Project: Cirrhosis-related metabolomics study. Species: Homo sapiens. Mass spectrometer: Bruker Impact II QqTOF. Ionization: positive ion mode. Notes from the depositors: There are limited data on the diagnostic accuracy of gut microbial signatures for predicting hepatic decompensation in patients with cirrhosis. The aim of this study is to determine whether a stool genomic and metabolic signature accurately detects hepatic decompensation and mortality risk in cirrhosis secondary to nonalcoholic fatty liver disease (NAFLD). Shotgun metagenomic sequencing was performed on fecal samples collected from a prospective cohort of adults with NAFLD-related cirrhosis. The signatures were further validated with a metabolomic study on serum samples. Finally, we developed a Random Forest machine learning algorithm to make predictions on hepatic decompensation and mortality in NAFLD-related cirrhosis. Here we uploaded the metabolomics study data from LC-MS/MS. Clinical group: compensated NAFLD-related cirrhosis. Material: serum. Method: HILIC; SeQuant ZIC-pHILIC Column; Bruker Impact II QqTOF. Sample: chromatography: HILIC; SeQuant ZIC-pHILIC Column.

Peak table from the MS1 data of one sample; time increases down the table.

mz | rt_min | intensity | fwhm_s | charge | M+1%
492.332 | 1.22 | 3.9e4 | 11 | 1 | 31
475.306 | 1.22 | 1.1e4 | 11 | 1 | 40
369.359 | 1.22 | 3.8e3 | 12 | - | -
344.233 | 1.31 | 3.6e3 | 13 | - | -
330.217 | 1.31 | 3.2e3 | 13 | - | -
838.207 | 1.64 | 5.5e3 | 10 | 1 | 42
206.054 | 1.65 | 2.3e4 | 14 | 1 | 10
428.123 | 1.65 | 1.3e4 | 13 | 1 | 24
633.166 | 1.65 | 7.0e3 | 11 | 1 | 36
411.096 | 1.65 | 3.8e3 | 10 | 1 | 19
223.081 | 1.69 | 3.0e4 | 13 | 1 | 12
680.490 | 1.81 | 1.2e5 | 9 | 1 | 42
663.464 | 1.81 | 4.1e4 | 9 | 1 | 49
628.205 | 1.81 | 4.9e3 | 9 | - | -
554.185 | 1.81 | 4.2e3 | 9 | - | -
393.293 | 1.86 | 4.2e4 | 18 | 1 | 23
565.418 | 1.86 | 1.2e4 | 15 | 2 | 63
376.267 | 1.86 | 1.1e4 | 18 | - | -
514.385 | 1.86 | 1.0e4 | 18 | 2 | 53
594.438 | 1.86 | 8.8e3 | 12 | 2 | 66
543.404 | 1.86 | 8.5e3 | 15 | - | -
463.351 | 1.86 | 5.5e3 | 12 | - | -
317.276 | 1.86 | 5.2e3 | 12 | - | -
492.370 | 1.86 | 5.0e3 | 12 | - | -
720.462 | 1.86 | 4.4e3 | 9 | - | -
550.407 | 1.86 | 4.2e3 | 12 | - | -
602.437 | 1.91 | 2.5e4 | 18 | 2 | 52
675.485 | 1.91 | 2.4e4 | 18 | 2 | 69
631.458 | 1.91 | 2.2e4 | 15 | 2 | 65
704.505 | 1.91 | 2.2e4 | 20 | 2 | 62
624.450 | 1.91 | 2.2e4 | 18 | 2 | 60
520.356 | 1.91 | 2.1e4 | 20 | 1 | 35
653.471 | 1.91 | 2.1e4 | 18 | 2 | 81
548.387 | 1.91 | 2.1e4 | 18 | 1 | 40
558.411 | 1.91 | 2.0e4 | 15 | 2 | 48
580.424 | 1.91 | 2.0e4 | 15 | 2 | 64
660.479 | 1.91 | 1.9e4 | 18 | 2 | 66
573.416 | 1.91 | 1.9e4 | 15 | 2 | 59
617.443 | 1.91 | 1.9e4 | 18 | 2 | 53
551.403 | 1.91 | 1.8e4 | 15 | 2 | 53
